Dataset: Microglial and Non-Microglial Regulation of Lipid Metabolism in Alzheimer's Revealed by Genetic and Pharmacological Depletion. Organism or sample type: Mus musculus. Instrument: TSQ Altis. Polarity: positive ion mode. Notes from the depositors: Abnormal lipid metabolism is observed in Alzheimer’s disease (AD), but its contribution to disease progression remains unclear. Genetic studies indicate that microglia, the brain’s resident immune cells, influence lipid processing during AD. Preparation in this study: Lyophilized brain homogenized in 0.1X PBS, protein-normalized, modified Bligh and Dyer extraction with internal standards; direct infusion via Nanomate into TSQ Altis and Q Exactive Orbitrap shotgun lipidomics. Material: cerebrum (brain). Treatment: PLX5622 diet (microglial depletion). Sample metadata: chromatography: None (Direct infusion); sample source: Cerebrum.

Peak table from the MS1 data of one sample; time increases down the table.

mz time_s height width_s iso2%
717.9 595 3.8e5 128 -
920.1 595 3.8e5 8 -
613.1 595 3.8e5 148 -
982.2 595 3.6e5 142 -
987.7 595 3.5e5 10 -
394.2 595 3.4e5 59 -
355.2 596 6.9e5 60 -
553.3 596 6.5e5 190 -
905.7 596 5.1e5 139 -
824.0 596 5.0e5 132 -
615.5 596 4.9e5 166 -
636.9 596 4.9e5 129 -
403.2 596 4.8e5 60 -
690.5 596 4.7e5 135 -
720.6 596 4.6e5 154 -
718.7 596 4.4e5 170 -
957.5 596 4.4e5 33 -
659.7 596 4.1e5 142 -
983.6 596 4.1e5 157 -
917.2 596 3.9e5 155 -
998.9 596 3.8e5 173 -
995.7 596 3.7e5 171 -
598.2 596 3.6e5 156 -
425.2 597 1.2e6 60 -
379.2 597 8.4e5 60 -
868.5 597 7.4e5 141 -
623.2 597 6.5e5 128 -
362.2 597 5.6e5 60 -
595.7 597 5.1e5 9 -
902.2 597 4.5e5 134 -
706.5 597 4.4e5 197 -
570.5 597 4.4e5 209 -
617.5 597 4.3e5 151 -
625.4 597 4.1e5 138 -
638.4 597 4.0e5 136 -
385.0 597 4.0e5 60 -
641.5 597 3.9e5 143 -
608.9 597 3.7e5 133 -
368.2 597 3.5e5 59 -
660.4 597 3.5e5 144 -
350.2 599 6.1e6 60 -
823.5 599 9.9e5 314 -
575.5 599 5.3e5 154 -
639.4 599 5.0e5 166 -
969.0 599 4.5e5 153 -
988.3 599 4.0e5 133 -
974.0 599 4.0e5 143 -
685.4 599 3.7e5 177 -
471.1 599 3.7e5 27 -
745.6 600 7.9e5 131 -
704.7 600 5.8e5 130 -
651.2 600 5.7e5 135 -
633.5 600 4.7e5 349 -
920.3 600 4.7e5 137 -
589.4 600 4.6e5 154 -
602.1 600 4.5e5 172 -
635.4 600 3.6e5 126 -
551.2 601 5.1e5 139 -
950.7 601 4.7e5 125 -
609.4 601 4.3e5 153 -
934.2 601 4.1e5 135 -
624.1 601 4.1e5 132 -
985.0 601 4.0e5 150 -
659.2 601 3.9e5 175 -
905.4 601 3.9e5 138 -
539.2 601 3.4e5 191 -
884.6 722 6.6e5 315 -
629.7 722 4.8e5 137 -
605.5 722 4.5e5 153 -
910.3 722 4.3e5 143 -
979.3 722 4.3e5 134 -
956.2 722 4.2e5 135 -
661.6 722 4.1e5 143 -
933.2 722 3.9e5 139 -
886.6 723 5.8e5 204 -
732.0 723 5.3e5 126 -
912.3 723 5.0e5 127 -
945.3 723 4.0e5 129 -
714.1 723 3.7e5 150 -
982.6 724 4.7e5 153 -
989.8 724 3.6e5 17 -
830.6 725 9.9e5 347 -
717.4 725 5.3e5 154 -
952.9 725 4.0e5 148 -
879.0 725 4.0e5 136 -
634.5 725 3.5e5 134 -
583.5 725 3.4e5 7 -
751.3 726 9.3e5 139 -
866.7 726 6.4e5 146 -
907.8 726 4.7e5 141 -
976.2 726 4.6e5 7 -
647.9 726 4.4e5 6 -
892.9 726 4.2e5 7 -
640.7 726 3.6e5 46 -
892.2 726 3.5e5 7 -
730.9 727 5.7e5 8 -
890.3 727 4.1e5 6 -
960.4 727 3.9e5 149 -
991.5 727 3.5e5 8 -
950.5 728 4.8e5 191 -
958.6 728 4.6e5 188 -
928.3 728 4.2e5 18 -
515.2 728 4.0e5 148 -
904.1 728 3.8e5 13 -
671.9 728 3.7e5 28 -
983.0 728 3.6e5 7 -
655.3 728 3.4e5 19 -
906.2 729 5.0e5 137 -
687.3 729 5.0e5 155 -
911.9 729 4.4e5 28 -
971.6 729 4.4e5 158 -
977.3 729 3.9e5 134 -
720.2 729 3.8e5 11 -
715.2 729 3.4e5 14 -
948.6 730 4.9e5 183 -
928.6 730 4.8e5 195 -
938.5 730 4.7e5 150 -
627.3 730 3.8e5 24 -
826.0 731 6.3e5 8 -
728.1 731 4.5e5 16 -
990.3 731 3.7e5 17 -
577.2 731 3.6e5 163 -
880.6 732 5.3e5 347 -
966.7 732 4.8e5 165 -
918.7 732 4.4e5 9 -
639.1 732 3.7e5 26 -
907.6 733 4.4e5 346 -
666.8 733 3.6e5 10 -
558.3 733 3.6e5 183 -
962.1 733 3.5e5 22 -
616.1 733 3.4e5 18 -
926.0 733 3.4e5 11 -
894.1 734 5.1e5 11 -
972.6 734 4.8e5 345 -
689.8 734 4.7e5 14 -
553.6 734 4.5e5 19 -
643.0 734 4.0e5 13 -
949.1 734 3.6e5 12 -
913.1 734 3.4e5 12 -
710.5 735 1.5e6 358 -
745.6 735 6.2e5 24 -
631.8 735 5.5e5 7 -
955.5 735 4.3e5 53 -
636.8 735 3.9e5 15 -
937.1 735 3.8e5 17 -
980.1 735 3.4e5 13 -
975.7 736 4.4e5 156 -
904.9 736 4.3e5 17 -
870.0 736 4.2e5 10 -
652.1 736 4.1e5 5 -
892.2 736 4.0e5 7 -
639.7 736 3.9e5 16 -
921.0 736 3.8e5 17 -
912.3 737 5.3e5 15 -
889.9 737 4.5e5 11 -
940.0 737 4.1e5 13 -
927.0 737 3.9e5 10 -
940.5 738 4.9e5 185 -
945.7 738 4.4e5 337 -
985.5 738 4.2e5 21 -
553.0 738 3.5e5 5 -
869.4 739 5.1e5 8 -
732.8 739 4.6e5 12 -
979.1 739 4.4e5 12 -
956.1 739 4.3e5 20 -
993.0 739 4.2e5 23 -
660.9 739 4.0e5 17 -
633.2 739 3.7e5 17 -
874.9 739 3.4e5 7 -
721.1 740 5.0e5 31 -
973.6 740 4.6e5 337 -
942.3 740 4.1e5 14 -
546.5 740 3.4e5 7 -
959.5 741 4.3e5 183 -
868.3 742 6.8e5 19 -
944.2 742 4.4e5 30 -
985.7 742 4.4e5 326 -
957.7 742 4.1e5 22 -
925.1 742 3.9e5 10 -
909.0 742 3.8e5 30 -
997.2 742 3.7e5 32 -
950.2 742 3.4e5 18 -
730.2 743 6.5e5 16 -
931.7 743 4.5e5 172 -
873.5 743 4.4e5 159 -
924.6 743 4.1e5 159 -
613.4 743 3.9e5 186 -
913.7 744 9.3e5 7 -
952.2 744 3.9e5 20 -
600.2 745 6.1e5 172 -
931.4 745 4.2e5 31 -
703.1 745 3.9e5 14 -
920.0 745 3.9e5 9 -
971.9 745 3.7e5 28 -
973.0 745 3.7e5 158 -
893.1 745 3.7e5 9 -
638.5 745 3.6e5 12 -
963.1 745 3.5e5 16 -
583.3 746 3.7e5 33 -
958.0 746 3.5e5 7 -
651.5 747 5.3e5 39 -
728.3 747 4.7e5 5 -
930.0 747 4.5e5 25 -
888.9 747 4.4e5 6 -
976.2 747 4.0e5 6 -
995.5 747 3.6e5 18 -
898.2 748 5.1e5 16 -
952.6 748 4.5e5 197 -
601.7 748 4.4e5 12 -
994.8 748 4.0e5 5 -
929.1 748 3.8e5 18 -
645.8 749 5.0e5 30 -
727.4 749 4.6e5 19 -
948.6 749 4.2e5 24 -
729.1 749 4.0e5 41 -
926.1 749 3.8e5 7 -
970.6 750 5.4e5 34 -
935.2 750 4.4e5 166 -
906.1 750 4.2e5 13 -
566.2 750 4.0e5 152 -
702.5 750 3.7e5 164 -
891.0 750 3.7e5 25 -
657.8 750 3.7e5 27 -
590.9 750 3.5e5 42 -
979.4 750 3.5e5 19 -
939.5 751 4.8e5 24 -
655.7 751 4.2e5 17 -
677.8 751 3.6e5 7 -
595.7 752 5.7e5 38 -
877.9 752 5.1e5 30 -
575.5 752 4.9e5 15 -
985.7 752 4.0e5 28 -
966.1 752 4.0e5 164 -
597.4 752 3.9e5 162 -
919.1 752 3.9e5 45 -
959.1 752 3.8e5 8 -
649.3 752 3.7e5 17 -
630.9 753 4.3e5 5 -
728.1 753 4.1e5 14 -
566.6 753 4.0e5 18 -
922.9 753 3.9e5 37 -
627.6 753 3.8e5 32 -
875.1 753 3.6e5 8 -
989.7 753 3.4e5 23 -
631.8 754 4.0e5 13 -
945.9 754 3.8e5 18 -
555.1 754 3.6e5 191 -
983.1 754 3.6e5 28 -
947.9 755 4.1e5 13 -
600.5 755 3.4e5 6 -
942.7 756 5.4e5 178 -
731.9 756 4.7e5 5 -
951.6 756 4.7e5 43 -
886.9 756 4.2e5 12 -
889.0 756 4.2e5 11 -
823.0 757 8.2e5 10 -
875.4 757 4.5e5 26 -
907.2 757 4.5e5 16 -
726.9 757 4.3e5 18 -
628.9 757 3.4e5 36 -
970.0 758 3.9e5 9 -
663.9 758 3.4e5 37 -
826.5 759 9.8e5 194 -
553.3 759 5.8e5 33 -
629.8 759 4.4e5 7 -
940.3 759 4.1e5 15 -
557.1 759 3.8e5 44 -
998.1 759 3.5e5 11 -
990.9 760 4.6e5 20 -
900.4 760 4.3e5 16 -
974.2 760 4.0e5 13 -
711.9 760 3.8e5 11 -
717.5 761 5.4e5 28 -
718.6 761 4.5e5 20 -
537.8 761 3.9e5 7 -
596.9 761 3.6e5 41 -
746.8 762 1.3e6 6 -
704.1 762 5.6e5 8 -
705.2 762 4.7e5 10 -
953.0 762 4.6e5 15 -
605.2 762 4.5e5 9 -
911.3 762 4.0e5 8 -
967.8 763 3.7e5 14 -
609.4 763 3.6e5 17 -
541.4 763 3.6e5 8 -
724.8 764 1.1e6 14 -
979.8 764 4.4e5 13 -
956.6 764 4.4e5 177 -
984.2 764 4.4e5 21 -
867.3 764 4.1e5 7 -
638.6 764 4.0e5 20 -
631.9 764 3.6e5 7 -
976.3 765 3.9e5 21 -
685.1 765 3.5e5 16 -
623.0 766 5.1e5 10 -
946.7 766 5.0e5 220 -
978.4 766 4.4e5 19 -
926.0 767 4.5e5 10 -
640.5 767 3.7e5 13 -
898.6 768 7.6e5 187 -
872.8 768 5.1e5 10 -
889.9 768 4.0e5 11 -
658.4 768 3.4e5 7 -
896.2 769 5.5e5 19 -
645.7 769 5.4e5 10 -
880.8 770 5.0e5 12 -
972.1 770 4.3e5 10 -
902.1 770 4.3e5 5 -
573.7 770 4.1e5 9 -
667.2 771 5.2e5 33 -
703.6 771 4.5e5 30 -
942.3 771 4.1e5 24 -
685.9 771 3.4e5 13 -
609.9 772 3.5e5 27 -
917.2 773 4.0e5 11 -
986.9 773 3.7e5 30 -
638.6 773 3.7e5 5 -
916.5 774 4.9e5 29 -
658.9 774 3.7e5 41 -
878.9 775 5.9e5 5 -
